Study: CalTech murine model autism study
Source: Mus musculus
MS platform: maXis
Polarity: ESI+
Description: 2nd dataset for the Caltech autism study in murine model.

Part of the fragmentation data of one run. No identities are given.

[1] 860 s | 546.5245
238.251	2
280.264	100
281.267	15
282.267	3
546.528	18

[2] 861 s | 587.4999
137.051	4
139.058	5
221.113	4
263.165	12
263.236	4
264.176	4
322.268	5
325.334	5
331.259	4
336.165	4
398.257	4
432.248	5
465.233	4
540.486	4
572.482	4
573.414	6
576.438	4
584.299	4
584.462	8
584.494	4
585.517	7
587.503	100

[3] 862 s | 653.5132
90.057	1
139.147	1
173.085	1
174.089	1
279.200	2
289.181	1
301.171	1
331.078	1
337.168	1
345.248	2
389.257	1
475.217	2
527.350	1
534.340	1
554.192	1
571.503	1
632.476	2
633.538	2
650.473	2
650.526	2
651.493	6
653.511	100

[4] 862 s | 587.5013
123.041	2
133.086	2
138.064	2
152.112	2
220.072	3
291.233	2
301.198	3
308.142	3
313.134	2
331.259	3
332.251	2
338.280	2
511.456	6
549.411	2
569.491	2
576.438	5
577.430	3
583.870	2
584.451	2
585.299	2
585.487	4
587.504	100

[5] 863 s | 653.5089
92.948	4
115.070	7
201.152	4
202.120	4
206.143	4
232.845	4
488.316	5
560.047	3
581.446	3
616.562	5
617.478	5
617.553	4
618.554	5
621.410	4
631.592	3
632.491	4
633.516	4
650.503	4
651.462	4
651.513	5
651.756	4
653.509	100

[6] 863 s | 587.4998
110.103	3
143.023	3
164.091	3
225.093	3
245.158	4
263.233	3
293.169	2
331.273	3
332.262	3
355.793	3
364.184	2
369.346	2
487.417	2
512.451	3
569.492	3
570.484	4
571.492	3
576.440	10
584.300	3
584.481	7
585.477	12
587.504	100

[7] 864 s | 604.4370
137.058	13
138.064	5
160.077	7
176.074	18
177.086	7
282.281	5
321.130	7
391.212	6
402.348	14
537.539	6
543.501	5
561.418	6
572.411	5
576.440	20
577.447	12
578.448	7
590.440	6
601.470	9
601.570	19
602.461	30
602.566	9
604.432	100

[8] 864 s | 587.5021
109.099	4
124.048	5
124.122	3
135.113	5
245.153	4
245.227	5
269.756	3
308.116	5
309.279	4
331.264	4
380.310	4
512.480	4
566.471	4
569.432	3
576.440	10
584.421	3
584.468	28
585.336	9
585.392	4
585.482	12
585.907	5
587.502	100

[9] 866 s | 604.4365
137.059	21
177.088	39
202.083	15
282.278	26
322.144	23
338.151	13
402.351	71
446.277	20
450.298	13
494.425	14
516.347	13
532.352	14
537.537	19
538.535	19
557.402	13
561.421	13
576.437	24
601.515	25
601.564	97
602.387	13
602.457	100
602.563	36

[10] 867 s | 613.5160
87.045	5
122.092	3
123.115	5
239.093	4
285.014	4
299.061	7
309.135	4
355.071	7
356.082	4
357.066	5
357.294	3
475.418	3
573.433	7
575.431	5
590.454	6
603.475	4
610.178	5
611.182	5
611.376	3
611.499	14
611.536	10
613.515	100

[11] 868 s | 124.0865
123.088	10
123.963	10
124.087	100

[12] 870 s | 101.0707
83.091	18
98.006	15
101.073	100

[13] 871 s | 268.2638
83.086	49
99.119	65
131.001	51
158.968	65
209.224	54
214.208	100
226.258	33
233.165	100
235.130	56
250.120	81
250.258	47

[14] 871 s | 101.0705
100.077	12
101.070	100

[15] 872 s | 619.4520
123.077	10
307.134	10
309.129	11
322.138	9
336.162	9
350.177	13
406.231	11
573.439	15
575.435	26
576.436	32
590.454	28
602.453	19
603.457	17
604.470	53
604.599	13
605.476	20
616.471	23
616.528	10
617.460	29
617.576	10
617.909	17
619.456	100

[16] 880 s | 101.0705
97.511	6
98.503	4
101.072	100

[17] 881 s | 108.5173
87.003	9
88.589	5
98.015	16
98.513	100

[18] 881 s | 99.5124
87.005	33
88.007	31
96.012	58
97.010	100

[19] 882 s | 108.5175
87.004	100
92.948	27
95.012	21
96.008	29
97.949	14
98.014	62

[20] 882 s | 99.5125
78.998	18
87.004	36
88.004	82
90.002	11
92.949	11
96.008	70
97.011	100
98.010	15

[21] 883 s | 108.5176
77.002	13
85.945	13
87.004	66
90.947	14
90.959	15
95.010	11
96.009	82
98.014	100
98.854	7
99.950	10
106.012	17
107.017	11

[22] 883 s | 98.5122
78.995	10
87.005	100
88.007	26
90.928	8
95.012	14
96.010	65
97.011	46

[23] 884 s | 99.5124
78.000	8
78.998	4
83.997	4
87.004	100
88.006	34
88.042	5
88.090	6
89.001	12
89.963	5
92.945	3
96.009	52
97.009	92
98.006	11

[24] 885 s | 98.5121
86.007	9
86.969	3
87.004	100
88.006	19
88.950	4
89.951	3
90.947	3
95.011	3
96.010	45
97.010	17

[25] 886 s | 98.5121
78.000	6
82.997	5
85.992	6
86.008	18
87.005	100
87.082	3
87.912	3
88.005	12
88.024	11
90.946	4
95.011	14
96.008	92
97.010	31

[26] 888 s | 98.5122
78.000	8
86.004	10
87.005	87
87.100	3
90.948	3
95.012	8
96.010	100

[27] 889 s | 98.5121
77.998	7
79.019	3
82.995	5
87.004	100
87.031	3
87.060	3
87.861	3
88.006	9
88.941	3
89.939	2
90.948	7
95.013	18
96.010	94
96.112	4
97.009	15

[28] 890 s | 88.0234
76.011	45
77.003	72
78.001	40
82.003	33
86.008	100

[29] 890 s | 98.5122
77.006	3
77.998	14
86.008	6
87.005	86
87.096	2
88.004	4
90.006	2
90.947	5
95.012	7
96.010	100
97.009	4

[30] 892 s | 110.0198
77.999	9
86.007	13
87.004	100
90.947	2
95.011	10
96.010	73
97.009	4
98.012	7
99.013	25
99.947	5
105.015	8
